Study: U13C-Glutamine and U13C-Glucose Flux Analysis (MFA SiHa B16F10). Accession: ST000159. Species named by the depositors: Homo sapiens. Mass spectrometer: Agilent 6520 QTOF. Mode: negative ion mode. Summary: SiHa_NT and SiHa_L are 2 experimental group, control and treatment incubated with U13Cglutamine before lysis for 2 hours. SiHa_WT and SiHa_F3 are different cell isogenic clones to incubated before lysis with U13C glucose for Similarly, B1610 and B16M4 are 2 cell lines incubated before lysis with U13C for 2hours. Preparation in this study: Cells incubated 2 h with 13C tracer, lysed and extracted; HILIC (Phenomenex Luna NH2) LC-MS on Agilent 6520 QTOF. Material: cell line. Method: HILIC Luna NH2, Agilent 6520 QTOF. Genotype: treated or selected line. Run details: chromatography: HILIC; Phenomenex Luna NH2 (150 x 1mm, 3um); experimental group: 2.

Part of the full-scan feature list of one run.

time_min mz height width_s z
3.47 245.096 2.7e3 41 -
3.47 541.354 1.4e3 15 -
3.47 520.375 1.4e3 14 -
3.47 397.330 1.3e3 17 -
3.47 692.465 1.2e3 6 -
3.49 767.582 2.5e3 26 -
3.49 287.000 2.0e3 30 -
3.49 638.452 1.9e3 29 -
3.49 651.461 1.9e3 22 -
3.49 152.001 1.8e3 78 -
3.49 308.189 1.8e3 17 -
3.49 583.416 1.8e3 16 1
3.49 356.263 1.6e3 8 -
3.49 799.535 1.5e3 25 -
3.49 597.428 1.5e3 18 -
3.49 369.302 1.2e3 18 -
3.50 207.136 3.2e3 16 -
3.50 358.242 2.0e3 21 -
3.50 210.085 1.2e3 12 -
3.52 771.527 3.8e3 31 -
3.52 617.473 3.6e3 27 1
3.52 542.346 2.7e3 19 1
3.52 305.010 2.4e3 32 -
3.52 507.303 1.9e3 20 -
3.52 263.101 1.6e3 6 -
3.52 799.545 1.5e3 18 -
3.52 493.338 1.2e3 18 -
3.52 556.364 1.1e3 13 -
3.54 540.330 2.9e3 17 -
3.54 530.325 1.5e3 17 -
3.54 569.403 1.5e3 18 -
3.54 92.122 1.3e3 20 -
3.54 278.119 1.2e3 10 -
3.55 725.509 4.2e3 40 1
3.55 693.473 3.1e3 20 -
3.55 201.023 1.9e3 17 -
3.55 729.520 1.8e3 31 -
3.55 642.483 1.7e3 32 1
3.55 330.247 1.6e3 20 -
3.55 611.449 1.4e3 22 -
3.55 625.459 1.3e3 21 -
3.55 555.386 1.2e3 15 -
3.55 517.340 1.2e3 15 -
3.57 230.997 3.0e3 15 -
3.57 772.521 2.9e3 33 -
3.57 309.278 1.9e3 19 -
3.57 639.462 1.6e3 28 -
3.57 730.528 1.5e3 39 -
3.57 413.123 1.5e3 37 -
3.57 425.362 1.2e3 21 -
3.59 151.060 3.5e3 67 -
3.59 354.247 2.0e3 19 -
3.59 509.311 1.5e3 15 1
3.59 701.544 1.4e3 26 -
3.59 384.263 1.2e3 11 -
3.60 739.519 3.2e3 48 -
3.60 331.261 2.2e3 23 -
3.60 195.070 2.1e3 18 -
3.60 734.511 1.9e3 23 1
3.60 703.497 1.8e3 18 1
3.60 652.463 1.7e3 27 -
3.60 768.574 1.4e3 33 -
3.60 495.352 1.3e3 17 -
3.60 275.107 1.3e3 17 -
3.62 489.315 4.2e3 16 1
3.62 677.476 3.7e3 21 1
3.62 502.292 2.8e3 41 1
3.62 728.521 2.4e3 49 -
3.62 491.331 1.2e3 18 -
3.62 803.558 1.2e3 31 1
3.62 807.585 1.2e3 26 1
3.64 305.245 2.5e3 15 -
3.64 242.074 2.2e3 21 -
3.64 485.340 2.2e3 14 -
3.64 311.292 2.1e3 20 -
3.64 528.330 1.9e3 21 -
3.64 792.559 1.5e3 27 -
3.64 370.139 1.3e3 8 -
3.64 148.054 1.3e3 8 -
3.64 741.526 1.2e3 32 -
3.64 495.347 1.2e3 19 -
3.65 733.508 3.6e3 22 -
3.65 738.519 2.6e3 54 -
3.65 85.030 2.2e3 72 -
3.65 466.325 1.9e3 6 -
3.65 270.253 1.5e3 7 -
3.65 287.273 1.4e3 10 -
3.65 61.989 1.3e3 38 -
3.65 365.139 1.2e3 31 -
3.67 457.313 3.7e3 21 1
3.67 271.228 3.6e3 19 -
3.67 788.547 3.1e3 34 1
3.67 245.092 2.4e3 11 -
3.67 500.289 1.9e3 15 -
3.67 766.565 1.9e3 47 -
3.67 508.295 1.8e3 21 -
3.67 707.492 1.6e3 20 -
3.67 618.475 1.2e3 31 -
3.67 793.544 1.2e3 17 -
3.67 344.137 1.1e3 12 -
3.69 463.323 4.2e3 17 -
3.69 679.489 3.5e3 20 1
3.69 487.299 2.9e3 20 1
3.69 718.483 2.5e3 29 -
3.69 461.306 2.3e3 11 -
3.69 277.217 2.1e3 17 -
3.69 380.248 1.1e3 8 -
3.70 243.069 2.1e3 5 -
3.72 691.492 2.5e3 24 1
3.72 443.312 2.1e3 13 -
3.72 275.202 1.4e3 17 -
3.72 289.281 1.2e3 18 -
3.72 616.264 1.2e3 5 -
3.74 465.316 3.6e3 19 -
3.74 486.286 3.4e3 19 -
3.74 265.264 1.6e3 22 -
3.74 429.083 1.1e3 10 -
3.74 786.524 1.1e3 48 -
3.75 300.199 2.0e3 11 -
3.75 189.004 1.5e3 20 -
3.75 455.326 1.5e3 8 -
3.77 265.267 1.7e3 10 -
3.77 286.102 1.2e3 24 -
3.77 87.026 1.1e3 47 -
3.79 259.245 4.0e3 19 -
3.79 435.292 3.4e3 19 -
3.79 263.259 3.2e3 19 -
3.79 351.221 3.1e3 12 -
3.79 740.527 1.9e3 49 -
3.79 794.556 1.1e3 43 -
3.80 351.218 3.8e3 15 -
3.80 251.201 2.6e3 20 -
3.80 440.311 2.2e3 23 -
3.80 351.127 1.6e3 20 -
3.80 399.219 1.3e3 16 -
3.80 437.298 1.2e3 14 -
3.80 107.038 1.2e3 12 -
3.80 429.078 1.1e3 19 -
3.82 203.001 2.1e3 13 -
3.82 783.564 1.2e3 30 -
3.82 862.620 1.1e3 13 1
3.84 838.561 3.1e3 27 1
3.84 781.560 3.0e3 32 -
3.84 226.019 2.5e3 15 -
3.84 483.178 1.7e3 17 -
3.84 859.612 1.5e3 10 1
3.84 686.473 1.4e3 30 -
3.84 427.301 1.2e3 22 -
3.84 912.640 1.2e3 12 1
3.84 345.240 1.1e3 19 -
3.85 214.096 3.9e3 53 -
3.85 439.300 3.5e3 19 -
3.85 172.987 3.4e3 16 -
3.85 483.322 2.4e3 23 1
3.85 429.277 1.3e3 9 -
3.85 413.124 1.2e3 10 -
3.87 249.185 2.7e3 19 -
3.87 300.200 1.5e3 11 -
3.87 853.571 1.3e3 28 1
3.87 789.550 1.2e3 17 -
3.87 177.039 1.1e3 4 -
3.89 313.166 2.3e3 31 -
3.89 835.664 1.5e3 26 -
3.89 298.248 1.2e3 17 -
3.89 262.119 1.1e3 19 -
3.90 228.204 1.8e3 23 -
3.90 729.529 1.5e3 23 -
3.90 671.449 1.3e3 15 -
3.90 695.491 1.3e3 27 -
3.90 792.554 1.2e3 43 -
3.92 782.564 1.6e3 39 -
3.92 247.168 1.5e3 19 -
3.92 277.213 1.2e3 6 -
3.92 367.355 1.2e3 23 -
3.94 199.078 2.1e3 66 -
3.94 472.262 1.4e3 6 -
3.94 499.372 1.3e3 23 -
3.94 222.053 1.3e3 26 -
3.94 399.109 1.1e3 24 -
3.95 509.289 2.2e3 26 -
3.95 314.161 2.1e3 50 -
3.95 694.485 2.1e3 30 -
3.95 413.284 1.7e3 22 -
3.95 817.561 1.2e3 36 -
3.95 281.106 1.2e3 9 -
3.95 704.572 1.1e3 20 -
3.95 298.243 1.1e3 13 -
3.97 143.035 3.1e3 69 -
3.97 304.052 2.9e3 50 -
3.97 555.273 2.3e3 20 -
3.97 814.556 1.4e3 25 -
3.99 353.048 3.2e3 21 1
3.99 343.224 2.0e3 24 -
3.99 170.079 1.9e3 42 -
3.99 407.154 1.2e3 24 -
4.00 558.212 2.9e3 35 -
4.00 225.185 2.3e3 22 -
4.00 356.174 1.7e3 46 -
4.00 447.135 1.6e3 15 -
4.02 131.042 4.0e3 66 -
